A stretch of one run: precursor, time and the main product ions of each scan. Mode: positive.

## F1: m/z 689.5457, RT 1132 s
Tall (> 20 %):
125.003 689.552
Medium (5–20 %):
86.090 104.099 184.093 258.003 361.258 451.356 504.401 509.869 524.082 527.139 556.984 560.298 592.394 647.815 672.491 673.455

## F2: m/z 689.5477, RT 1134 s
Tall (> 20 %):
184.079 689.551
Medium (5–20 %):
97.058 185.082 353.011 368.030 370.258 388.702 485.287 534.093 559.359 570.321 595.368 611.717 617.209 619.853 650.375 654.514

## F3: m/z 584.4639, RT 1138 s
Tall (> 20 %):
313.268 371.218 372.221 502.189 584.462
Medium (5–20 %):
104.101 335.155 337.212 366.204 388.192 389.196 391.191 407.215 482.200 504.324 519.194 522.532 570.423

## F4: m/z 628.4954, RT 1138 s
Tall (> 20 %):
415.242 628.500
Medium (5–20 %):
105.091 272.895 293.268 303.079 306.261 308.294 327.197 332.143 333.907 353.277 374.172 415.384 416.236 445.123 465.767 538.866

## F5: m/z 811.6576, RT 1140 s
Tall (> 20 %):
104.098 124.998 184.074 811.651
Medium (5–20 %):
98.982 143.007 263.246
Short (≤ 5 %):
109.059 185.079 217.875 443.238 502.364 503.327 627.516 748.005 785.628 795.648 809.366

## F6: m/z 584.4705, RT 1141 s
Tall (> 20 %):
304.257 371.229
Medium (5–20 %):
99.035 133.105 262.959 303.074 305.275 345.295 370.912 371.354 372.228 388.245 431.227 451.297 501.189 506.343 507.358 524.711

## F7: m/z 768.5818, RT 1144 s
Tall (> 20 %):
768.583
Medium (5–20 %):
98.981 124.997 184.091 306.982 309.282 519.327 585.541 674.401 711.680 766.570
Short (≤ 5 %):
287.014 308.289 366.062 376.987 393.073 628.575 693.867

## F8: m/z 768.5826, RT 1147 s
Tall (> 20 %):
768.586
Medium (5–20 %):
124.989 184.105 300.038 314.064 326.243 466.093 489.245 490.210 752.470 765.528 765.790 766.564
Short (≤ 5 %):
111.110 285.229 376.997 488.489 709.461

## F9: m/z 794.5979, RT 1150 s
Tall (> 20 %):
786.602 787.599 794.595
Medium (5–20 %):
98.973 207.819 283.981 295.219 374.027 389.285 422.080 443.271 467.428 500.893 515.093 530.043 560.925 711.546 778.444

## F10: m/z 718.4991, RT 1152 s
Tall (> 20 %):
718.501
Medium (5–20 %):
716.525
Short (≤ 5 %):
125.001 134.090 184.074 185.077 204.095 261.043 283.992 418.267 418.393 452.251 480.810 503.306 537.446 568.108 713.145 715.222

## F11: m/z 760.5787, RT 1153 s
Tall (> 20 %):
760.581
Medium (5–20 %):
711.557 758.577
Short (≤ 5 %):
104.101 184.055 265.267 282.288 330.288 395.294 473.431 480.081 546.308 593.258 667.037 679.450 699.251 718.489 744.149

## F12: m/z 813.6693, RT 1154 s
Tall (> 20 %):
813.659
Medium (5–20 %):
105.104 124.993 184.077 264.268 352.877 502.301 603.587 713.619 775.431 796.859 808.561 808.803 809.663
Short (≤ 5 %):
431.387 448.361 797.676 811.953

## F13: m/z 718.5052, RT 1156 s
Tall (> 20 %):
718.499
Medium (5–20 %):
124.997 184.074 503.297
Short (≤ 5 %):
86.104 104.109 406.247 435.777 464.275 504.274 547.332 579.555 622.031 652.257 657.343 701.497 712.558 716.432

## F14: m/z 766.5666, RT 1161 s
Tall (> 20 %):
766.559
Medium (5–20 %):
707.503 708.484
Short (≤ 5 %):
98.983 124.994 146.977 358.057 427.920 501.178 584.533 621.118 623.503 709.490 730.216 730.529 762.523 763.323 763.622

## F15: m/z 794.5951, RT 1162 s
Tall (> 20 %):
655.551 786.587 787.601 794.598
Medium (5–20 %):
86.096 107.075 133.077 184.107 313.930 428.130 441.188 494.289 517.915 570.577 575.728 602.606 656.545 785.694

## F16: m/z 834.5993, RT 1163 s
Tall (> 20 %):
111.079 146.971 184.058 184.121 268.251 291.018 322.002 327.075 458.927 490.338 551.701 612.578 637.084 652.603 654.597 688.410 717.023 775.768

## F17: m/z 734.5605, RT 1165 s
Tall (> 20 %):
734.558
Medium (5–20 %):
379.280 380.284
Short (≤ 5 %):
86.096 124.991 181.902 184.073 338.056 393.991 439.095 478.328 482.257 530.017 534.444 678.486 705.328 731.600 732.502

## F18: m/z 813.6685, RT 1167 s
Tall (> 20 %):
184.071 813.666
Medium (5–20 %):
98.975 104.100 124.995 146.992 185.082 263.261 361.258 443.257 465.356 502.366 504.349 562.257 689.424 724.387 796.656 808.569

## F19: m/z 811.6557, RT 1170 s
Tall (> 20 %):
124.996 184.069 811.655
Medium (5–20 %):
98.985 104.100 185.065 686.445 711.526 726.263 795.651 807.993 809.607
Short (≤ 5 %):
95.084 502.309 506.352 611.593 725.758 808.506

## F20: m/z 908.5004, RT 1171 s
Tall (> 20 %):
104.099 262.253 265.975 273.966 283.990 289.972 305.982 306.977 445.280 473.227 526.315 536.311 575.311 596.224 611.578 634.232 866.592 893.561

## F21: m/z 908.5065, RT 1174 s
Tall (> 20 %):
103.096 104.096 107.077 283.986 305.975 306.978 330.333 358.179 386.292 447.704 552.296 588.305 609.983 629.577 735.518 782.563 808.562 812.570

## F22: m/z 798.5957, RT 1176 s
Tall (> 20 %):
124.992 186.072 261.120 266.139 298.331 505.320 610.491 627.534 658.556 664.698 699.532 716.475 744.554 787.578 788.569 788.841 790.722 794.601

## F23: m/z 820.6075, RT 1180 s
Tall (> 20 %):
104.104 109.092 146.975 294.242 305.971 447.266 493.437 496.830 558.310 606.668 638.727 673.506 692.085 806.568 808.595 809.585 810.605 820.607

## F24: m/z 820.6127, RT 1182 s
Tall (> 20 %):
133.097 184.067 409.259 414.148 455.292 459.307 504.840 506.395 506.505 567.355 603.527 640.571 652.626 766.570 768.434 777.349 809.586 810.577

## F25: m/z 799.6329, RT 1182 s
Tall (> 20 %):
104.101 124.996 184.066 218.099 268.011 340.137 451.142 479.267 504.359 600.603 604.520 631.050 713.322 745.587 765.435 783.404 784.650 795.686

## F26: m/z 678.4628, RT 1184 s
Tall (> 20 %):
678.465
Medium (5–20 %):
124.996 184.065 676.458
Short (≤ 5 %):
98.970 104.098 267.126 308.309 311.111 326.176 357.974 417.228 489.252 492.178 595.324 619.077 662.323 662.440

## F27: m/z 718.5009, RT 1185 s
Tall (> 20 %):
718.493
Medium (5–20 %):
124.995 184.073
Short (≤ 5 %):
104.105 146.972 260.149 265.147 361.260 367.201 492.273 504.308 527.176 536.494 575.470 576.761 586.940 602.286 716.446

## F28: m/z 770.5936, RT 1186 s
Tall (> 20 %):
768.585 770.593
Medium (5–20 %):
125.007 184.064 333.869 404.232 414.097 532.414 633.621 710.516 734.547 756.538
Short (≤ 5 %):
146.978 392.402 436.376 583.409 632.628 765.630

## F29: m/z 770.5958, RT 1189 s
Tall (> 20 %):
768.579 770.589
Medium (5–20 %):
124.995 184.073 711.481 713.430 756.539 768.830
Short (≤ 5 %):
146.977 477.080 496.350 517.406 631.556 641.711 682.451 735.594 767.537 769.072

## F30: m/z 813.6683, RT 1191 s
Tall (> 20 %):
813.674
Medium (5–20 %):
104.097 125.019 184.108 363.985 383.995 404.774 502.301 795.667 797.679 808.577
Short (≤ 5 %):
106.075 262.241 445.253 503.341 506.348 507.352 525.131

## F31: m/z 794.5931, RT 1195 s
Tall (> 20 %):
655.564 786.593 787.582 794.595
Medium (5–20 %):
184.100 283.996 369.299 466.245 501.198 552.200 652.351 657.571 658.432 700.534 708.451 718.507 749.502 786.829

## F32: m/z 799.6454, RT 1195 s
Tall (> 20 %):
125.000 258.142 282.011 282.264 450.318 479.307 504.333 505.368 546.262 547.305 599.346 734.538 799.639
Medium (5–20 %):
479.154 528.209 605.391 767.584 769.565

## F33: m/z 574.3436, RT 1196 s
Tall (> 20 %):
98.983 104.101 124.995 313.260 314.253 315.352 343.042 391.257 398.790 402.196 420.018 448.314 496.421 497.418 532.149 556.325 572.339
Medium (5–20 %):
359.283

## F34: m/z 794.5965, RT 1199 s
Tall (> 20 %):
124.999 655.563 656.560 786.593 787.618 794.591
Medium (5–20 %):
98.988 464.373 517.201 603.497 615.499 650.433 650.778 715.726 749.487 778.383 783.608 788.613

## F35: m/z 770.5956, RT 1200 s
Tall (> 20 %):
770.605
Medium (5–20 %):
756.552 768.590
Short (≤ 5 %):
104.102 137.126 184.098 259.960 329.105 467.772 490.343 522.171 671.054 711.500 734.585 735.593 750.499 757.564 767.559

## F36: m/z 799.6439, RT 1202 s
Tall (> 20 %):
124.994 184.078 187.075 299.012 329.274 335.308 377.988 410.920 478.331 479.300 486.160 502.321 507.526 551.490 603.536 743.456 776.399 788.592

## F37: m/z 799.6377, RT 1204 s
Tall (> 20 %):
104.101 124.993 262.246 267.972 433.389 438.156 478.304 783.658 799.631
Medium (5–20 %):
107.067 428.409 557.252 641.375 704.547 740.452 741.457 790.619 791.030

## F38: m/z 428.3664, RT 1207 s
Tall (> 20 %):
95.090 102.071 168.002 280.342 289.206 315.176 317.193 318.239 327.136 334.159 357.791 366.191 368.255 385.202 426.320
Medium (5–20 %):
322.789

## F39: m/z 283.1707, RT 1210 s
Tall (> 20 %):
89.038 98.988 103.938 117.071 118.056 119.065 125.051 210.233 257.105 258.096 259.087 268.053
Medium (5–20 %):
116.942 256.139

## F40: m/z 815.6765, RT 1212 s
Tall (> 20 %):
124.992 760.577 761.570
Medium (5–20 %):
98.976 110.057 121.089 146.967 301.034 316.967 337.274 587.458 633.518 771.545 772.623 783.548 787.583 798.521 800.822

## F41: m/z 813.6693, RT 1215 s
Tall (> 20 %):
813.666
Medium (5–20 %):
98.979 146.986 184.071 185.079 502.332 796.673 805.840 810.361
Short (≤ 5 %):
125.002 186.044 284.921 504.310 526.362 574.269 595.240 604.525 795.651

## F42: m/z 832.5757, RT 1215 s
Tall (> 20 %):
146.974 832.570
Medium (5–20 %):
94.079 104.099 107.117 124.996 268.005 284.004 341.306 490.216 650.548 652.644 773.507 774.488 775.528 776.589 786.556 791.981

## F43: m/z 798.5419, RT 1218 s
Tall (> 20 %):
798.542
Medium (5–20 %):
124.990 739.457 740.472 741.468
Short (≤ 5 %):
104.101 126.000 184.070 363.978 494.564 506.341 545.245 634.670 719.335 781.632 786.613 788.579 796.532

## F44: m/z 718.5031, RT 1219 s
Tall (> 20 %):
718.500
Medium (5–20 %):
716.419
Short (≤ 5 %):
98.977 104.102 124.997 184.077 317.878 345.252 409.350 452.412 485.392 504.308 518.507 575.488 652.405 655.404 671.407 701.570

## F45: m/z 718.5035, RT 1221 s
Tall (> 20 %):
718.496
Short (≤ 5 %):
98.982 104.099 124.994 184.080 237.769 377.115 503.294 507.421 634.354 652.996 657.328 667.561 698.497 702.466 714.752 715.540 716.448

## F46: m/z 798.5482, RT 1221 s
Tall (> 20 %):
798.547
Medium (5–20 %):
124.995 184.074 504.327 739.443 740.488 788.558
Short (≤ 5 %):
98.975 103.047 363.970 478.364 524.709 670.417 744.549 761.360 781.647 783.597 786.562

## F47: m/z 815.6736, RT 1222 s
Tall (> 20 %):
760.579 761.591
Medium (5–20 %):
103.046 104.098 124.992 282.008 423.304 434.051 503.257 507.379 709.819 756.553 757.462 758.546 761.883 781.537 782.532 808.561

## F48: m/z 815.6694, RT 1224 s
Tall (> 20 %):
760.574 761.587 815.679
Medium (5–20 %):
275.960 295.019 305.983 354.981 493.206 502.335 504.324 528.528 553.307 564.179 672.417 756.506 757.539 782.558 783.548

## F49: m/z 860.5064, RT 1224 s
Tall (> 20 %):
86.088 104.101 267.992 281.992 282.192 284.015 322.073 336.977 379.854 425.808 504.336 527.103 528.051 577.495 605.258 668.161 700.846 731.433

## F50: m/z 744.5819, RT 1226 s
Tall (> 20 %):
742.502 744.582
Medium (5–20 %):
104.106 125.004 184.072
Short (≤ 5 %):
91.051 107.081 334.311 468.423 475.108 492.364 547.347 605.528 678.448 723.552 741.503 742.756 742.943

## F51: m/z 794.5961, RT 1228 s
Tall (> 20 %):
655.572 760.586 794.592
Medium (5–20 %):
109.099 125.011 268.001 467.288 502.300 506.345 625.582 657.618 723.526 739.488 760.377 782.563 783.541 783.645 786.583

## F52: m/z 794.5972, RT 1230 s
Tall (> 20 %):
655.558 739.519 782.532 794.588
Medium (5–20 %):
184.063 285.223 369.350 506.374 585.506 607.573 655.749 656.565 725.646 760.611 761.563 762.023 783.565 786.571

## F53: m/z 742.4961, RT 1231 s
Tall (> 20 %):
742.502
Medium (5–20 %):
125.002 184.067 740.486
Short (≤ 5 %):
108.083 275.975 308.290 309.277 316.190 387.128 568.278 599.522 600.551 642.418 650.443 672.408 681.398 699.336

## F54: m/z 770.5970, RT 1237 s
Tall (> 20 %):
768.580 770.594
Medium (5–20 %):
184.076 713.434 760.571 761.599
Short (≤ 5 %):
86.086 104.097 105.106 124.997 386.300 467.395 619.286 650.416 708.506 710.528 712.462 769.059

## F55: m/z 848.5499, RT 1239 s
Tall (> 20 %):
268.010 284.004 396.323 458.184 478.346 562.243 579.236 640.372 668.523 746.555 771.931 782.571 789.456 791.458 792.484 821.492 839.012 848.551

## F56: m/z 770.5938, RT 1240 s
Tall (> 20 %):
768.577 770.594
Medium (5–20 %):
184.069 713.445 714.436 767.549
Short (≤ 5 %):
98.983 104.097 117.035 125.000 284.272 340.832 577.520 709.480 710.490 711.509 756.536 761.571

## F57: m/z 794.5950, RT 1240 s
Tall (> 20 %):
184.073 656.546 739.452 782.556 794.591
Medium (5–20 %):
95.079 98.026 104.101 599.491 605.315 655.556 737.587 749.500 757.949 760.587 783.587 784.578 787.609

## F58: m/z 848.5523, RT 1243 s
Tall (> 20 %):
104.099 283.996 356.988 393.009 404.463 498.173 577.569 634.981 649.535 779.705 782.538 787.577 790.458 792.435 816.483 834.475 835.491 844.512

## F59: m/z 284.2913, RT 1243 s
Tall (> 20 %):
284.291
Short (≤ 5 %):
88.063 90.056 96.081 98.990 100.069 102.091 114.009 117.053 123.106 125.085 138.007 222.111 243.120 257.086 282.209

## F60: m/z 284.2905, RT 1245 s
Tall (> 20 %):
284.290
Short (≤ 5 %):
88.072 102.086 103.089 105.025 106.035 107.093 119.069 121.092 126.090 128.025 139.099 154.046 163.008 163.903 187.072 191.063 258.183

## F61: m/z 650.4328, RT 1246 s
Tall (> 20 %):
650.433
Medium (5–20 %):
124.994
Short (≤ 5 %):
86.093 104.135 109.103 125.087 184.073 283.168 305.133 310.300 313.899 353.305 422.283 495.106 570.459 576.688 646.839 648.846

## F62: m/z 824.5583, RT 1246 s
Tall (> 20 %):
264.258 285.074 391.862 410.269 465.429 495.386 502.329 506.368 524.236 577.485 690.394 746.573 765.485 767.490 768.460 806.589 808.561 809.625

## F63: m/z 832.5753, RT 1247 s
Tall (> 20 %):
105.064 649.528 832.580
Medium (5–20 %):
121.093 146.983 249.186 307.978 322.010 339.276 341.292 393.390 475.174 578.241 651.522 761.569 773.486 774.556 775.526

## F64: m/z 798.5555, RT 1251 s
Tall (> 20 %):
798.557
Medium (5–20 %):
124.992 184.071 739.477 740.464 761.570
Short (≤ 5 %):
102.081 104.110 271.013 283.989 423.055 502.332 504.343 532.305 615.427 741.444 782.546 795.200

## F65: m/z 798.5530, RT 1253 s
Tall (> 20 %):
798.543
Medium (5–20 %):
104.097 184.079 478.316 577.526 739.437 740.469 781.648
Short (≤ 5 %):
299.243 432.415 504.453 506.364 522.248 526.456 741.449 766.546 795.671 796.549

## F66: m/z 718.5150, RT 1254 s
Tall (> 20 %):
718.507
Medium (5–20 %):
124.990 184.071
Short (≤ 5 %):
86.089 104.105 185.091 305.153 495.343 634.482 652.584 655.415 655.709 656.402 662.419 702.469 703.593 715.564 716.432

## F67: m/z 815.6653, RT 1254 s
Tall (> 20 %):
760.578 815.669
Medium (5–20 %):
506.350 551.301 761.576
Short (≤ 5 %):
125.011 566.097 762.563 811.480

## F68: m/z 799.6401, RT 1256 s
Tall (> 20 %):
799.646
Medium (5–20 %):
104.102 124.995 184.085 389.294 455.404 468.361 478.317 502.306 503.331 503.472 504.345 506.503 546.235 703.226 739.431 741.461 782.662

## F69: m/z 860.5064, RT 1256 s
Tall (> 20 %):
102.086 284.006 284.979 285.966 297.276 308.033 322.003 370.200 496.221 560.257 563.229 589.277 603.520 760.566 761.578 846.574
Medium (5–20 %):
267.016 579.471

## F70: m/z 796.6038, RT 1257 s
Tall (> 20 %):
124.996 184.069 739.459 782.557 796.608
Medium (5–20 %):
98.973 104.096 369.332 655.536 656.565 668.621 740.460 741.436 760.568 761.574 775.491 781.638 782.807

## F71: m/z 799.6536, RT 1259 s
Tall (> 20 %):
799.648
Medium (5–20 %):
86.089 125.001 363.977 366.142 380.039 384.879 472.925 478.330 479.313 524.256 553.231 614.511 623.491 687.259 715.334 740.461 741.434

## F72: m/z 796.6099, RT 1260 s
Tall (> 20 %):
124.997 184.077 656.552 739.450 786.590 796.605
Medium (5–20 %):
95.080 147.116 186.071 498.971 504.388 655.582 702.501 740.454 760.564 761.542 762.536 782.631

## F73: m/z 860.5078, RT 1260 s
Tall (> 20 %):
95.076 184.071 268.004 283.997 284.980 288.977 339.277 353.044 379.292 472.056 521.253 552.224 563.240 625.336 659.496 760.577 761.539 762.594

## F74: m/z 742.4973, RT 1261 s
Tall (> 20 %):
184.073 742.492
Medium (5–20 %):
105.056 125.011 669.691 740.553
Short (≤ 5 %):
86.090 98.973 104.099 298.114 478.777 501.272 622.522 646.472 677.433 681.394 682.416 738.654

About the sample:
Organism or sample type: Homo sapiens
MS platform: micrOTOF-Q II
This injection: method: reverse phase C18, ESI positive, micrOTOF-Q II; material: blood; clinical group: COVID-19 (SARS-CoV-2), hospitalized; extract: acetonitrile-methanol (1:1)
Title: Randomized clinical trial for the treatment of moderate to severe cases of the disease caused by the new coronavirus-2019 with chloroquine and placebo versus chloroquine and colchicine
MassIVE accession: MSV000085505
